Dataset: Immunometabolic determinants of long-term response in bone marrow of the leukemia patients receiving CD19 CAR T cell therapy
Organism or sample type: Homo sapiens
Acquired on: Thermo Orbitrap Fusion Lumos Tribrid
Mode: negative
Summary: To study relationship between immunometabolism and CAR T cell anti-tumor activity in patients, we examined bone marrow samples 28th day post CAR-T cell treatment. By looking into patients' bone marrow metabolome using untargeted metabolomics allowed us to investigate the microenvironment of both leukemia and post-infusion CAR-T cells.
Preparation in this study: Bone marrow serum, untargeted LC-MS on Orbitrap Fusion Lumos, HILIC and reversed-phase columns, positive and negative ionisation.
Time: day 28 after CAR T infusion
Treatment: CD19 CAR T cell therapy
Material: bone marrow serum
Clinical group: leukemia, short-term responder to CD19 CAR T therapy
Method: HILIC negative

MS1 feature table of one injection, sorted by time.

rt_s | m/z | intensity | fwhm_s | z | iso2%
544 | 111.0088 | 2.3e5 | 6 | - | -
544 | 378.9748 | 1.7e5 | 3 | - | -
544 | 114.0275 | 1.3e5 | 5 | - | -
544 | 194.0386 | 1.1e5 | 6 | - | -
544 | 114.0196 | 1.1e5 | 5 | - | -
544 | 472.9564 | 8.1e4 | 3 | - | -
544 | 300.9896 | 7.6e4 | 3 | - | -
545 | 317.0991 | 1.2e5 | 2 | - | -
545 | 96.9696 | 9.2e5 | 16 | - | -
545 | 186.1248 | 9.1e5 | 4 | 1 | -
545 | 247.0936 | 2.9e5 | 2 | - | -
545 | 268.1279 | 1.5e5 | 4 | - | -
545 | 322.0448 | 7.1e4 | 2 | - | -
546 | 341.9998 | 9.6e5 | 5 | 1 | 14
546 | 601.7779 | 4.4e5 | 2 | 2 | -
546 | 300.0051 | 3.9e5 | 5 | 1 | -
546 | 348.0010 | 2.9e5 | 2 | - | -
546 | 258.0384 | 2.9e5 | 2 | - | -
546 | 461.9650 | 1.8e5 | 5 | 1 | -
546 | 188.0677 | 1.0e5 | 2 | - | -
546 | 113.0243 | 7.8e4 | 63 | - | -
546 | 369.9831 | 7.0e4 | 2 | - | -
546 | 351.0570 | 5.8e5 | 3 | 1 | -
546 | 544.2041 | 1.6e5 | 2 | - | -
546 | 463.9541 | 1.2e5 | 6 | - | -
546 | 157.0870 | 1.2e5 | 108 | - | -
547 | 386.2159 | 2.6e5 | 3 | 1 | -
548 | 229.0830 | 1.6e5 | 2 | - | -
548 | 254.1123 | 8.5e4 | 3 | - | -
548 | 172.1092 | 4.1e5 | 4 | 1 | -
548 | 96.9762 | 2.7e5 | 13 | - | -
548 | 285.0729 | 1.3e5 | 3 | - | -
548 | 174.9539 | 9.6e4 | 6 | - | -
548 | 343.0914 | 7.9e4 | 2 | - | -
549 | 203.0673 | 8.6e5 | 2 | - | -
549 | 185.0568 | 5.4e5 | 2 | 1 | -
549 | 225.0494 | 2.6e5 | 2 | - | -
549 | 383.1197 | 2.1e5 | 3 | 1 | -
549 | 303.0834 | 1.5e5 | 3 | - | -
549 | 294.1793 | 1.5e5 | 12 | - | -
549 | 503.1624 | 1.3e5 | 4 | 1 | -
549 | 221.0667 | 1.2e5 | 5 | - | -
549 | 563.1836 | 1.1e5 | 4 | - | -
549 | 259.0935 | 8.3e4 | 8 | - | -
549 | 266.0881 | 7.3e4 | 2 | - | -
549 | 341.1092 | 7.3e4 | 4 | - | -
549 | 159.1139 | 4.2e5 | 5 | 1 | -
549 | 334.1258 | 2.0e5 | 2 | - | -
549 | 241.1171 | 8.0e4 | 5 | - | -
550 | 289.0678 | 8.8e4 | 3 | - | -
550 | 171.0411 | 2.6e5 | 3 | - | -
550 | 271.0572 | 1.0e5 | 3 | - | -
550 | 211.0336 | 9.2e4 | 3 | - | -
551 | 296.0864 | 1.2e6 | 2 | 1 | -
551 | 256.0939 | 3.7e5 | 2 | - | -
551 | 145.0618 | 3.6e5 | 3 | - | -
551 | 378.0897 | 1.5e5 | 3 | - | -
551 | 303.1311 | 1.1e5 | 2 | - | -
551 | 394.0634 | 8.2e4 | 2 | - | -
551 | 416.0456 | 7.1e4 | 3 | - | -
552 | 233.0779 | 4.5e5 | 3 | 1 | -
552 | 187.1201 | 3.0e5 | 4 | 1 | -
552 | 255.0599 | 7.5e4 | 2 | - | -
553 | 293.1759 | 8.3e5 | 13 | - | -
553 | 196.9943 | 2.5e5 | 12 | - | -
553 | 221.1547 | 1.6e5 | 13 | 1 | -
553 | 242.1762 | 1.3e5 | 13 | - | -
553 | 337.0645 | 9.6e4 | 3 | - | -
553 | 355.0885 | 7.0e4 | 3 | - | -
553 | 103.0400 | 4.0e5 | 163 | - | -
553 | 232.9247 | 2.1e5 | 4 | - | -
553 | 236.1055 | 2.0e5 | 13 | 1 | -
553 | 309.1709 | 1.1e5 | 14 | - | -
553 | 263.9399 | 9.9e4 | 5 | - | -
553 | 174.9539 | 9.0e4 | 5 | - | -
553 | 282.9578 | 7.3e4 | 3 | - | -
553 | 260.9757 | 7.1e4 | 3 | - | -
554 | 317.1104 | 3.9e5 | 2 | - | -
554 | 156.9975 | 1.1e5 | 6 | - | -
554 | 302.0252 | 2.4e5 | 3 | - | -
555 | 280.0431 | 8.4e5 | 3 | 1 | 8
555 | 73.0297 | 5.7e5 | 2 | - | -
555 | 201.0517 | 1.4e5 | 3 | - | -
555 | 189.1245 | 1.1e5 | 3 | - | -
555 | 350.1559 | 8.2e4 | 3 | - | -
555 | 159.0234 | 7.1e4 | 3 | - | -
555 | 255.1075 | 8.5e5 | 3 | 1 | -
555 | 369.1981 | 6.3e5 | 2 | 1 | -
555 | 293.0634 | 3.1e5 | 3 | - | -
555 | 156.0778 | 1.5e5 | 3 | - | -
555 | 347.2162 | 1.5e5 | 2 | - | -
555 | 114.9330 | 1.5e5 | 3 | - | -
555 | 337.1107 | 1.1e5 | 3 | - | -
555 | 271.0813 | 1.1e5 | 3 | - | -
555 | 174.1014 | 7.9e4 | 3 | - | -
555 | 140.0118 | 6.9e4 | 5 | - | -
556 | 259.0224 | 4.5e5 | 3 | 1 | -
556 | 203.0672 | 4.2e5 | 3 | 1 | -
556 | 75.0087 | 4.0e5 | 355 | - | -
556 | 260.0888 | 2.9e5 | 3 | 1 | -
556 | 129.0557 | 2.4e5 | 103 | - | -
556 | 245.9837 | 9.3e4 | 13 | - | -
556 | 293.0538 | 5.1e5 | 2 | - | -
556 | 227.1014 | 4.7e5 | 3 | - | -
556 | 341.1921 | 2.8e5 | 2 | - | -
556 | 236.0234 | 2.1e5 | 2 | - | -
556 | 342.0444 | 2.0e5 | 2 | - | -
556 | 313.1859 | 1.6e5 | 2 | - | -
556 | 572.2807 | 1.4e5 | 2 | - | -
556 | 241.0861 | 7.7e4 | 2 | - | -
556 | 315.0359 | 7.6e4 | 2 | - | -
557 | 240.0514 | 3.7e5 | 2 | - | -
557 | 265.0476 | 3.3e5 | 3 | - | -
557 | 110.0248 | 1.7e5 | 2 | - | -
557 | 488.9895 | 8.5e4 | 2 | - | -
557 | 146.0953 | 8.0e4 | 3 | - | -
557 | 369.0393 | 6.4e5 | 3 | 1 | 7
557 | 111.0088 | 3.9e5 | 4 | 1 | -
557 | 114.0276 | 2.1e5 | 4 | - | -
558 | 470.6695 | 4.2e5 | 2 | 2 | -
558 | 418.0303 | 2.7e5 | 2 | - | -
558 | 194.0387 | 1.8e5 | 4 | - | -
558 | 88.9881 | 1.6e5 | 4 | - | -
558 | 115.0036 | 1.5e5 | 17 | - | -
558 | 158.9391 | 1.4e5 | 17 | - | -
558 | 173.0091 | 9.7e4 | 14 | - | -
558 | 118.9986 | 7.6e4 | 4 | - | -
558 | 103.0037 | 6.8e4 | 25 | - | -
559 | 97.9593 | 5.8e5 | 3 | - | -
559 | 79.9573 | 5.7e5 | 3 | - | -
559 | 196.9316 | 5.2e5 | 2 | - | -
559 | 195.9268 | 4.9e5 | 2 | - | -
559 | 176.9170 | 4.2e5 | 2 | - | -
559 | 252.9149 | 3.3e5 | 3 | - | -
559 | 176.9336 | 1.6e5 | 3 | - | -
559 | 314.8771 | 1.5e5 | 3 | - | -
559 | 175.9370 | 1.4e5 | 3 | - | -
559 | 292.8952 | 1.0e5 | 2 | - | -
559 | 265.9195 | 9.6e4 | 3 | - | -
559 | 330.8420 | 9.1e4 | 4 | - | -
560 | 218.9052 | 1.9e5 | 5 | - | -
560 | 275.0885 | 3.4e5 | 2 | - | -
560 | 336.8589 | 3.1e5 | 3 | - | -
560 | 238.8914 | 2.4e5 | 3 | - | -
560 | 293.0450 | 1.8e5 | 2 | - | -
560 | 358.8407 | 1.3e5 | 2 | - | -
560 | 209.0302 | 7.6e4 | 11 | - | -
560 | 456.8089 | 7.2e4 | 2 | - | -
561 | 253.0322 | 5.5e5 | 3 | 1 | 10
561 | 343.9950 | 4.6e5 | 5 | 1 | -
561 | 132.0302 | 3.1e5 | 5 | - | -
561 | 265.0476 | 2.9e5 | 4 | - | -
561 | 260.8733 | 2.0e5 | 4 | - | -
561 | 251.0320 | 1.9e5 | 5 | - | -
561 | 293.0539 | 1.5e5 | 4 | - | -
561 | 287.0295 | 1.3e5 | 4 | - | -
561 | 189.0517 | 1.2e5 | 3 | - | -
561 | 313.1859 | 1.1e5 | 4 | - | -
561 | 178.9632 | 1.0e5 | 9 | - | -
561 | 336.8686 | 8.6e4 | 4 | - | -
561 | 245.9837 | 7.1e4 | 27 | - | -
561 | 341.1922 | 6.9e4 | 3 | - | -
561 | 310.0538 | 6.9e4 | 3 | - | -
561 | 227.1013 | 4.8e5 | 5 | 1 | -
561 | 119.0170 | 2.5e5 | 39 | 1 | -
561 | 146.0458 | 2.3e5 | 5 | - | -
561 | 261.0728 | 1.9e5 | 3 | - | -
561 | 299.1701 | 1.8e5 | 4 | - | -
561 | 243.0621 | 1.0e5 | 3 | - | -
561 | 145.0619 | 1.0e5 | 5 | - | -
561 | 273.0139 | 1.0e5 | 4 | - | -
561 | 265.0570 | 9.6e4 | 5 | - | -
561 | 179.0382 | 9.3e4 | 37 | - | -
561 | 275.0142 | 9.0e4 | 4 | - | -
561 | 168.0778 | 8.7e4 | 5 | - | -
561 | 471.1617 | 6.8e4 | 2 | - | -
562 | 318.0944 | 3.2e5 | 2 | - | -
562 | 259.0224 | 1.8e5 | 4 | - | -
562 | 182.0320 | 1.0e5 | 6 | - | -
562 | 285.1544 | 9.4e4 | 4 | - | -
562 | 96.9695 | 7.0e5 | 27 | - | -
562 | 213.0856 | 4.9e5 | 4 | 1 | -
562 | 78.9590 | 4.1e5 | 27 | - | -
562 | 302.1471 | 2.7e5 | 3 | - | -
562 | 200.9451 | 2.1e5 | 5 | - | -
562 | 305.0476 | 1.3e5 | 4 | - | -
562 | 236.1055 | 1.2e5 | 30 | - | -
562 | 319.0634 | 1.2e5 | 4 | - | -
562 | 238.9009 | 9.6e4 | 4 | - | -
562 | 324.1291 | 7.5e4 | 2 | - | -
563 | 208.9346 | 1.1e5 | 4 | - | -
563 | 166.9838 | 9.8e4 | 27 | - | -
563 | 145.0506 | 9.7e4 | 27 | - | -
563 | 251.0414 | 9.3e4 | 4 | - | -
563 | 221.0601 | 7.6e4 | 2 | - | -
563 | 274.1409 | 6.8e5 | 2 | 1 | -
563 | 172.9579 | 5.6e5 | 4 | - | -
563 | 353.0597 | 4.7e5 | 2 | 1 | -
563 | 296.1228 | 2.3e5 | 2 | - | -
563 | 247.0572 | 1.8e5 | 3 | - | -
